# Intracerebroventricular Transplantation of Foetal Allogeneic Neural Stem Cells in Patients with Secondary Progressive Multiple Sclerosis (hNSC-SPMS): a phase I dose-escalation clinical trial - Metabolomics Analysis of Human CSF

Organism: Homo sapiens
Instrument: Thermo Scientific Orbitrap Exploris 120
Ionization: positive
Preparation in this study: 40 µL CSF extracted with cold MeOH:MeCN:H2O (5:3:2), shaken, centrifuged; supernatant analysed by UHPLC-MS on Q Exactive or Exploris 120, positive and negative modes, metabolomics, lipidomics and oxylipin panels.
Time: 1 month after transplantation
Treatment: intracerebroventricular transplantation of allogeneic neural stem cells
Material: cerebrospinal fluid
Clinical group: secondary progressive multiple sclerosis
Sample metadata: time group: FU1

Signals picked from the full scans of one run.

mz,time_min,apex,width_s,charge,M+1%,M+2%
199.094,1.81,3.2e5,1,-,-,-
225.110,1.81,2.3e5,2,-,-,-
160.097,1.81,9.3e4,2,-,-,-
172.040,1.81,9.3e4,2,-,-,-
254.160,1.81,7.2e4,2,-,-,-
259.115,1.81,4.1e5,1,-,-,-
891.514,1.82,8.7e5,1,1,39,-
891.447,1.82,8.5e5,1,1,24,-
835.857,1.82,7.6e5,1,1,26,-
955.192,1.82,7.6e5,1,-,-,-
835.920,1.82,7.3e5,1,1,39,12
955.121,1.82,6.6e5,1,1,20,-
891.580,1.82,6.6e5,2,1,37,-
955.049,1.82,6.3e5,1,-,-,-
835.982,1.82,6.3e5,1,1,44,-
955.264,1.82,6.1e5,1,1,46,-
786.866,1.82,5.9e5,1,-,-,-
836.045,1.82,5.3e5,1,1,50,15
786.924,1.82,5.1e5,1,-,-,-
891.780,1.82,4.7e5,1,1,65,-
786.807,1.82,4.6e5,1,-,-,-
891.380,1.82,4.5e5,1,3,121,-
786.689,1.82,4.4e5,1,-,-,-
786.630,1.82,4.3e5,1,1,53,-
834.795,1.82,4.3e5,1,-,-,-
834.920,1.82,4.2e5,1,-,-,-
954.978,1.82,4.1e5,1,1,31,-
890.514,1.82,4.0e5,1,-,-,-
954.050,1.82,4.0e5,1,-,-,-
891.314,1.82,4.0e5,1,-,-,-
786.747,1.82,3.9e5,1,1,38,-
953.979,1.82,3.9e5,1,-,-,-
786.983,1.82,3.9e5,1,-,-,-
835.670,1.82,3.9e5,1,2,122,-
890.382,1.82,3.6e5,1,-,-,-
891.848,1.82,3.6e5,1,-,-,-
890.447,1.82,3.6e5,1,-,-,-
891.914,1.82,3.2e5,1,-,-,-
836.231,1.82,3.2e5,1,-,-,-
834.982,1.82,3.0e5,1,-,-,-
892.713,1.82,3.0e5,1,1,61,-
890.248,1.82,3.0e5,1,3,163,-
743.207,1.82,2.9e5,1,-,-,-
954.907,1.82,2.9e5,1,-,-,-
785.806,1.82,2.8e5,1,-,-,-
892.646,1.82,2.8e5,1,-,-,-
890.780,1.82,2.8e5,1,-,-,-
834.857,1.82,2.7e5,1,-,-,-
835.045,1.82,2.7e5,1,-,-,-
953.907,1.82,2.6e5,1,-,-,-
785.866,1.82,2.5e5,1,-,-,-
891.246,1.82,2.4e5,1,-,-,-
956.406,1.82,2.3e5,1,1,46,-
956.335,1.82,2.3e5,1,1,43,-
785.924,1.82,2.2e5,1,-,-,-
835.108,1.82,2.1e5,1,2,56,-
953.766,1.82,2.0e5,1,2,123,-
836.794,1.82,1.8e5,1,1,44,-
956.549,1.82,1.8e5,1,1,48,-
837.106,1.82,1.7e5,1,1,46,-
836.731,1.82,1.4e5,2,-,-,-
955.693,1.82,1.4e5,1,-,-,-
742.928,1.82,1.2e5,1,-,-,-
891.179,1.82,1.1e5,1,-,-,-
892.380,1.82,9.7e4,1,-,-,-
830.291,1.82,9.7e4,1,-,-,-
947.762,1.82,7.2e4,2,-,-,-
253.165,1.82,4.2e5,2,-,-,-
956.478,1.82,2.5e5,1,1,48,-
830.481,1.82,1.1e5,1,-,-,-
838.919,1.82,1.1e5,2,-,-,-
893.847,1.83,9.2e4,2,-,-,-
319.173,1.83,7.4e5,2,-,-,-
265.118,1.83,2.6e5,1,-,-,-
201.110,1.84,2.9e5,1,-,-,-
127.076,1.84,1.9e5,1,-,-,-
342.212,1.84,9.8e4,1,-,-,-
213.073,1.84,8.9e4,2,-,-,-
164.143,1.84,7.6e4,2,-,-,-
95.061,1.84,4.7e5,3,-,-,-
185.128,1.84,4.1e5,1,-,-,-
211.130,1.84,3.7e5,2,-,-,-
94.045,1.84,3.7e5,10,-,-,-
303.141,1.84,3.4e5,1,-,-,-
141.091,1.84,2.1e5,1,-,-,-
181.072,1.84,1.8e5,8,-,-,-
253.141,1.84,1.6e5,3,-,-,-
153.127,1.84,1.3e5,1,-,-,-
189.149,1.84,1.2e5,1,-,-,-
239.175,1.84,9.2e4,2,-,-,-
156.102,1.84,6.5e4,7,-,-,-
118.086,1.84,7.6e5,13,-,-,-
145.050,1.84,4.7e5,8,-,-,-
102.034,1.84,4.0e5,10,-,-,-
213.110,1.84,3.8e5,1,-,-,-
171.138,1.84,3.3e5,2,-,-,-
115.964,1.84,1.8e5,6,-,-,-
223.094,1.84,1.7e5,2,-,-,-
183.102,1.84,1.5e5,3,-,-,-
283.188,1.84,1.0e5,2,-,-,-
